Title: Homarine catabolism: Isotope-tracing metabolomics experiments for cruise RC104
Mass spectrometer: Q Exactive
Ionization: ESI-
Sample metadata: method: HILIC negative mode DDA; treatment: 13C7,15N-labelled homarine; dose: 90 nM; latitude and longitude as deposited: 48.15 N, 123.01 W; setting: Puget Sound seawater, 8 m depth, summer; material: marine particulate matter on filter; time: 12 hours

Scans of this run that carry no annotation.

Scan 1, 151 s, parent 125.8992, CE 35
(125.8987,100) | (113.9394,2) | (111.0878,2) | (70.0328,2) | (63.0962,2) | (52.9516,2)

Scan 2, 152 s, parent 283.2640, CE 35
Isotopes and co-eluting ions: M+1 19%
(283.2643,100)

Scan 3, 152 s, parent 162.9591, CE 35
(162.9594,8) | (140.9772,32) | (136.0507,6) | (122.9665,38) | (121.0508,21) | (119.0491,7) | (82.0398,4) | (56.9946,100)

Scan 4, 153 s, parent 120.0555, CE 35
(120.0557,100) | (105.9491,2) | (105.0320,2) | (79.0290,3) | (65.9974,3) | (65.0133,2)

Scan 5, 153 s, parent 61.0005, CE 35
(60.9919,100)

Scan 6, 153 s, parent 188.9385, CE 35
(188.9388,100) | (162.9595,6) | (147.0667,5) | (59.9841,15) | (56.9946,89)

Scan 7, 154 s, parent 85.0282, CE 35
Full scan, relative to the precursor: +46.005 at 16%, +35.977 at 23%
(85.0283,100) | (70.0844,6) | (68.9550,19)

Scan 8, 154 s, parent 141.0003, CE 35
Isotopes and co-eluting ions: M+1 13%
(141.0005,88) | (74.9926,100) | (64.0642,13) | (63.9612,97) | (61.9784,11) | (59.0127,15)

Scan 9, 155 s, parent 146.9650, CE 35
(119.0240,4) | (105.0444,4) | (61.9871,100)

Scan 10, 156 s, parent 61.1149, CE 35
(60.9919,100)

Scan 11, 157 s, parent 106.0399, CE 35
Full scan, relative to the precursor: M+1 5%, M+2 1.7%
(106.0399,100) | (79.0290,1) | (65.0133,14) | (64.0180,11) | (59.9954,1)

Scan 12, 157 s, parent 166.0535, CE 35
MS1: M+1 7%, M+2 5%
(166.0536,100) | (80.9640,4) | (79.9562,48)

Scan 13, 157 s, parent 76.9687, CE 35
(76.9688,100) | (59.9841,6) | (59.9661,3)

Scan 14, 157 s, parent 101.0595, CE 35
(101.0596,100) | (84.9502,4) | (70.0051,3) | (63.9111,4) | (61.9872,5) | (60.9919,13) | (58.0286,6) | (56.9946,20)

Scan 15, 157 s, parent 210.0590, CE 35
(210.0590,100) | (183.0669,9) | (156.0559,4) | (156.0116,62) | (141.0006,78) | (122.0317,6) | (92.0493,9) | (64.9691,17) | (63.9612,17)

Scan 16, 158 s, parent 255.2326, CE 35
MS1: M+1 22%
(255.2329,100)

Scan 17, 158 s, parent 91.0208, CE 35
(91.0209,64) | (75.9610,13) | (74.9896,100) | (64.0181,7) | (59.9661,19) | (59.0127,5) | (50.0024,45)

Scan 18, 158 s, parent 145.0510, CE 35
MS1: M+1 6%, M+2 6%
(145.0514,40) | (118.0400,100) | (100.9247,11) | (99.0801,7) | (77.0133,8)

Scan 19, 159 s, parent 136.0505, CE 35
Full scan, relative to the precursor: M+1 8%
(136.0509,100) | (118.0401,42) | (113.0263,20) | (109.0394,35) | (106.0402,28) | (96.0316,29) | (94.0398,22) | (79.9563,22) | (73.1075,23) | (73.0425,19)
(65.9972,29) | (65.0134,28) | (63.9612,21)

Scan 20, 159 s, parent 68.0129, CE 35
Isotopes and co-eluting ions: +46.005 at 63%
(68.0130,100) | (65.9973,3) | (50.0024,32)

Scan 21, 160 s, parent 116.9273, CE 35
(116.9274,100) | (99.9246,19) | (90.0085,3) | (73.0283,2)

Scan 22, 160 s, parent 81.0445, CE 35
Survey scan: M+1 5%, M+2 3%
(81.0446,100) | (65.0133,19) | (64.0181,5)

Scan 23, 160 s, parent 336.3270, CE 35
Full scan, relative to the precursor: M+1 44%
(336.3274,100) | (301.9264,2) | (254.9067,4) | (80.0906,3) | (61.9873,2) | (58.0286,5) | (57.0542,2)

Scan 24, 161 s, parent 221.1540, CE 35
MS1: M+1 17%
(221.1544,100) | (207.1389,1) | (164.0834,1) | (123.9010,1) | (119.0042,1) | (114.9367,1) | (80.9715,1) | (75.0301,1) | (72.9685,1) | (71.0491,1)
(70.0505,1) | (62.9181,1) | (61.9091,1) | (59.9842,1) | (56.9947,2)

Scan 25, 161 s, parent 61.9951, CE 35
(61.9952,37) | (61.9872,100) | (60.9920,1)

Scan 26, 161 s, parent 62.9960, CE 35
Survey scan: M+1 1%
(62.9962,100) | (60.9919,1)

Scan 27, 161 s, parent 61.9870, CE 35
(61.9952,35) | (61.9872,100)

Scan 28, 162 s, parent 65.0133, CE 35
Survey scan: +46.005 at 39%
(65.0133,100) | (53.9105,1) | (53.0246,1)

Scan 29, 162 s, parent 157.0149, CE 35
(157.0153,100) | (130.0401,34) | (115.0290,11) | (93.0527,53) | (92.0493,15) | (91.0290,3) | (90.9702,75) | (89.0134,3) | (79.9800,5) | (78.9722,4)
(65.0133,11)

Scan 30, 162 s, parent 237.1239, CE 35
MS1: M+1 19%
(237.1242,100) | (226.9495,1) | (210.0778,2) | (193.1340,6) | (193.0305,1) | (158.1204,1) | (150.1280,2) | (127.9724,1) | (75.0171,1) | (70.0778,1)

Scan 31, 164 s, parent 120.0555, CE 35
(120.0556,100) | (104.9753,1) | (93.0447,1) | (86.8644,1) | (79.0290,3) | (77.9880,1) | (65.9973,2) | (65.9102,1) | (65.0133,4) | (61.9871,2)

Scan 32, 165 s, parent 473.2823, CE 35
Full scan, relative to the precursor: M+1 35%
(473.2829,100) | (457.2506,4) | (321.6542,1) | (205.1592,8) | (133.0765,1) | (80.1063,1) | (76.9170,1)

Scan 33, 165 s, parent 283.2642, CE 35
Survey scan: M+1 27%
(283.2643,100) | (218.2448,1)

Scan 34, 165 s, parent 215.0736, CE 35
(215.0737,100) | (172.0034,1) | (159.0110,3) | (158.0075,2) | (149.1156,13) | (147.0999,8) | (144.0082,4) | (143.9998,5) | (142.9964,3) | (139.0419,2)
(138.0384,2) | (93.0527,4) | (92.0493,3) | (66.9649,20) | (65.9570,10)

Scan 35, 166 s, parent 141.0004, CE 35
(141.0008,84) | (132.0614,13) | (108.8892,15) | (87.0690,14) | (79.9949,15) | (74.9926,82) | (70.0886,14) | (63.9613,100) | (59.0127,21) | (50.9572,12)

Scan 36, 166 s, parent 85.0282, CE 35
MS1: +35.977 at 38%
(85.0283,100) | (68.9551,18) | (68.8987,6)

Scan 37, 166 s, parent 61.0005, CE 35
(60.9919,100)

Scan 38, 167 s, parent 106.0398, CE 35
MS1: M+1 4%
(106.0399,100) | (91.0400,1) | (65.0133,15) | (64.0181,12) | (59.9953,1)

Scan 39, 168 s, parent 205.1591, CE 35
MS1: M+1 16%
(205.1593,100) | (189.1278,1) | (166.0537,5) | (125.8985,1) | (72.9685,1) | (59.9841,2) | (56.9946,9)

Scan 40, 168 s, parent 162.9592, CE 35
(162.9593,10) | (140.9772,29) | (136.0507,5) | (122.9665,37) | (121.0509,22) | (82.0399,4) | (61.9871,5) | (56.9946,100)

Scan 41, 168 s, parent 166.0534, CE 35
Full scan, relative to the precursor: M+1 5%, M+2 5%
(166.0536,100) | (80.9640,3) | (79.9562,45)

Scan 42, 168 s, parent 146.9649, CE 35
(61.9872,100)

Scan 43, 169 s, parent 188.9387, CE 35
(188.9387,100) | (105.0145,12) | (85.0082,5) | (83.0490,6) | (59.9841,19) | (56.9946,93)

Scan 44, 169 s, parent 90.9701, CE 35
(90.9702,100) | (75.9610,15) | (74.9896,78) | (64.0180,10) | (61.9671,3) | (59.9844,3) | (59.9661,12) | (51.0485,4) | (50.0024,50)

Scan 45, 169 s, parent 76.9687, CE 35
(76.9688,100) | (59.9841,6) | (59.9661,4)

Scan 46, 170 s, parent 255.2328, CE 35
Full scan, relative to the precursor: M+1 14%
(255.2329,100)

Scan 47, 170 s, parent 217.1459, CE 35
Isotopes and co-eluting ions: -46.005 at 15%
(82.0399,99) | (80.8887,100) | (71.0127,93) | (67.0556,97)

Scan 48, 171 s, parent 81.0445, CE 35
(81.0446,100) | (65.0133,19) | (64.0181,5)

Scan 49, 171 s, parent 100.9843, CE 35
(92.9182,14) | (84.9500,23) | (77.9778,15) | (70.0932,15) | (67.9892,14) | (60.9919,39) | (59.0332,15) | (56.9946,100) | (55.0339,14)

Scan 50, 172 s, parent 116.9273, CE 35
(116.9274,100) | (99.9246,20) | (90.0086,1) | (73.0283,3)

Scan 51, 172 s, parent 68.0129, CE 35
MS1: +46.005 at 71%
(68.0130,100) | (65.9974,4) | (50.0024,33)

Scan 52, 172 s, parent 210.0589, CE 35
(210.0591,100) | (183.0672,4) | (156.0117,60) | (146.0966,4) | (141.0006,79) | (122.0317,4) | (92.0493,8) | (64.9691,15) | (63.9613,15)

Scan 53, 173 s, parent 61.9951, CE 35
(61.9952,37) | (61.9872,100) | (60.9919,1)

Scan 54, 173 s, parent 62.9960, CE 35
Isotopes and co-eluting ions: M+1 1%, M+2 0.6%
(62.9962,100)

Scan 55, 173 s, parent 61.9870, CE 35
(61.9952,36) | (61.9872,100)

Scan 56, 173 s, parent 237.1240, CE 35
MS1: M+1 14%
(237.1242,100) | (224.2554,2) | (210.0775,1) | (193.1339,8) | (183.0668,1) | (150.1279,2) | (148.8892,1) | (143.8242,1) | (56.9845,1)

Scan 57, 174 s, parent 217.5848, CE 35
(170.2164,100) | (110.0973,78) | (82.0399,88) | (66.9358,77) | (64.9296,77) | (61.9012,98)

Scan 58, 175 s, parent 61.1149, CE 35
(60.9919,100)

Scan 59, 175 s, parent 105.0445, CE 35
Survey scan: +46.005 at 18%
(105.0447,100) | (87.9243,4) | (78.9930,3) | (65.0133,6) | (64.0181,27)

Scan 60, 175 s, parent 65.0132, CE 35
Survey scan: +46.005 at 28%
(65.0133,100) | (64.9691,2) | (64.0055,3) | (63.9613,1)
